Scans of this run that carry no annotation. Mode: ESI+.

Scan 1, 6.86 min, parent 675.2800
low abundance [<10%]: 200.9897 388.1538 506.0999 561.1584
less abundant [10-50%]: 333.0845 389.1474 507.0933 562.1622 618.2249 675.2831
abundant [>50%]: 563.1566 619.2196

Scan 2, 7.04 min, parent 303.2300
low abundance [<10%]: 135.0679 137.0751 177.1261 215.1819 229.1651 243.1567 247.2532 261.1948 267.1800
less abundant [10-50%]: 195.1446 245.1742 257.1920 275.2792
abundant [>50%]: 285.1880

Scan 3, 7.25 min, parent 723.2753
low abundance [<10%]: 189.0318 248.9854 381.0797 423.1268 611.1509 667.2144 723.2773
less abundant [10-50%]: 245.0948 311.0014
abundant [>50%]: 367.0639 437.1424

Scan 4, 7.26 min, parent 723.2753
low abundance [<10%]: 423.1135 611.2535 705.5334 706.5345
less abundant [10-50%]: 367.0642 437.1705
abundant [>50%]: 667.2589

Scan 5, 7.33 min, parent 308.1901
low abundance [<10%]: 102.1047 194.0910 289.2689
less abundant [10-50%]: 129.0648 168.2113 171.1942 176.1240 218.1675 272.3198 273.2287 285.0922 291.2394
abundant [>50%]: 267.1544 290.2291

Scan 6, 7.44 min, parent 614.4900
less abundant [10-50%]: 597.3635
abundant [>50%]: 415.2199

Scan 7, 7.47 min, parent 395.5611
abundant [>50%]: 95.0864

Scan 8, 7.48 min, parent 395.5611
low abundance [<10%]: 239.2955 267.3046 281.1131 336.2510 337.2471 351.2233 359.3549 363.3163
less abundant [10-50%]: 307.2058 335.2441 349.4193 378.2827
abundant [>50%]: 95.0562 377.3620

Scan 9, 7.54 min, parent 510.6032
low abundance [<10%]: 133.0845 134.0908 162.1112 209.1229
less abundant [10-50%]: 163.1174 164.1236 191.0903 193.1024
abundant [>50%]: 192.0964 210.1294

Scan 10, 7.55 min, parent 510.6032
low abundance [<10%]: 162.1480 164.0849 209.1022 211.0786 493.3228
less abundant [10-50%]: 163.0956 191.0659 192.0897 193.0708 464.5594
abundant [>50%]: 210.0988 492.5620

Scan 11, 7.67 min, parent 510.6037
low abundance [<10%]: 133.0847 134.0909 162.1114 209.1234 255.2332
less abundant [10-50%]: 163.1176 164.1238 191.0905 193.1026
abundant [>50%]: 192.0965 210.1295

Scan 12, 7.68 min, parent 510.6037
low abundance [<10%]: 162.1486 164.1219 209.1553 211.1191 490.6974
less abundant [10-50%]: 163.1240 191.1234 192.1053 193.1093 493.4179
abundant [>50%]: 210.1296

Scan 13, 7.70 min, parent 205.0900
low abundance [<10%]: 147.0831 159.1519 160.1718 164.0834
less abundant [10-50%]: 109.0669 131.0602 135.1532 145.0927 163.1724 177.1106
abundant [>50%]: 149.1111 187.1001

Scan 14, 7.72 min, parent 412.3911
less abundant [10-50%]: 141.1058 158.9912 239.1228 269.1833 301.1760 305.0568 305.9652 352.1413 353.1320 354.2209 370.2689 403.1683
abundant [>50%]: 394.2860 395.2293

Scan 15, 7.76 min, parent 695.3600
low abundance [<10%]: 441.0884 442.0840 442.9381 638.3156 652.3002 665.5143 678.3737 688.2951
less abundant [10-50%]: 636.6559 656.6672 658.7031 687.3798
abundant [>50%]: 637.3427 686.6281

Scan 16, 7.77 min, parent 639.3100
low abundance [<10%]: 393.0875 394.0913 395.0930
less abundant [10-50%]: 526.1851 527.1876 582.2482 639.3144
abundant [>50%]: 583.2505

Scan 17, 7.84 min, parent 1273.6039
low abundance [<10%]: 337.0248 393.0867 469.1109 526.1660
less abundant [10-50%]: 525.1827 637.3078
abundant [>50%]: 581.2451

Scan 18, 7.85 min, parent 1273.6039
low abundance [<10%]: 637.9056
less abundant [10-50%]: 525.1355 581.2073
abundant [>50%]: 637.2418

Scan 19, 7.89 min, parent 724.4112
low abundance [<10%]: 453.4354 650.4401 659.3770 666.5523 694.5523 696.4099 707.5641
less abundant [10-50%]: 612.7085 637.2773 638.3346 675.4933 686.0197 706.5982
abundant [>50%]: 724.4033

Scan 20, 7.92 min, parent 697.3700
low abundance [<10%]: 689.1506
less abundant [10-50%]: 625.9646 638.2224 660.2884 688.4468
abundant [>50%]: 637.2737 659.2979

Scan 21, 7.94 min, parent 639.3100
low abundance [<10%]: 337.0245 393.0875 394.0911 395.0929
less abundant [10-50%]: 526.1842 527.1874 582.2482 639.3140
abundant [>50%]: 583.2506

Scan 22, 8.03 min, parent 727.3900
low abundance [<10%]: 557.2077 614.2762
less abundant [10-50%]: 369.1836 613.2711 670.3378 727.3869
abundant [>50%]: 669.3340

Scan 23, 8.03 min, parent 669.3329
low abundance [<10%]: 189.0321 227.0482 245.0952 501.1471
less abundant [10-50%]: 181.0270 283.1108 313.1217 370.1877 558.2126 614.2766 669.3359
abundant [>50%]: 369.1846 557.2092 613.2723

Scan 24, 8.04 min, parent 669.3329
low abundance [<10%]: 614.0631 669.3255
less abundant [10-50%]: 369.3066 557.2767
abundant [>50%]: 613.3011

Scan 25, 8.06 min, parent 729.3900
low abundance [<10%]: 398.9223 558.2067
less abundant [10-50%]: 369.1841 370.1891 613.2655 614.2744 615.2753 669.3337 729.3972
abundant [>50%]: 670.3368 671.3391

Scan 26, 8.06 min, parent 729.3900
less abundant [10-50%]: 669.4971 671.3606
abundant [>50%]: 670.3715

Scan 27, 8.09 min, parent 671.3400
less abundant [10-50%]: 181.0267 283.1105 313.1212 314.1247 371.1899 557.2081 559.2144 613.2708 671.3405
abundant [>50%]: 369.1842 370.1873 558.2122 614.2750 615.2773

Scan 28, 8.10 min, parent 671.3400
low abundance [<10%]: 369.2333 370.2269 558.2903
less abundant [10-50%]: 613.7162 615.2529
abundant [>50%]: 614.4169

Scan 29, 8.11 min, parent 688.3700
abundant [>50%]: 133.0853 163.2079 184.0735 236.8855 387.2173 402.2113 433.7148 510.9760 556.9510 671.3328

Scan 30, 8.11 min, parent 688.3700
low abundance [<10%]: 670.4308
abundant [>50%]: 671.4082

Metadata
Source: Homo sapiens
Mass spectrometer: LTQ Velos ETD
Run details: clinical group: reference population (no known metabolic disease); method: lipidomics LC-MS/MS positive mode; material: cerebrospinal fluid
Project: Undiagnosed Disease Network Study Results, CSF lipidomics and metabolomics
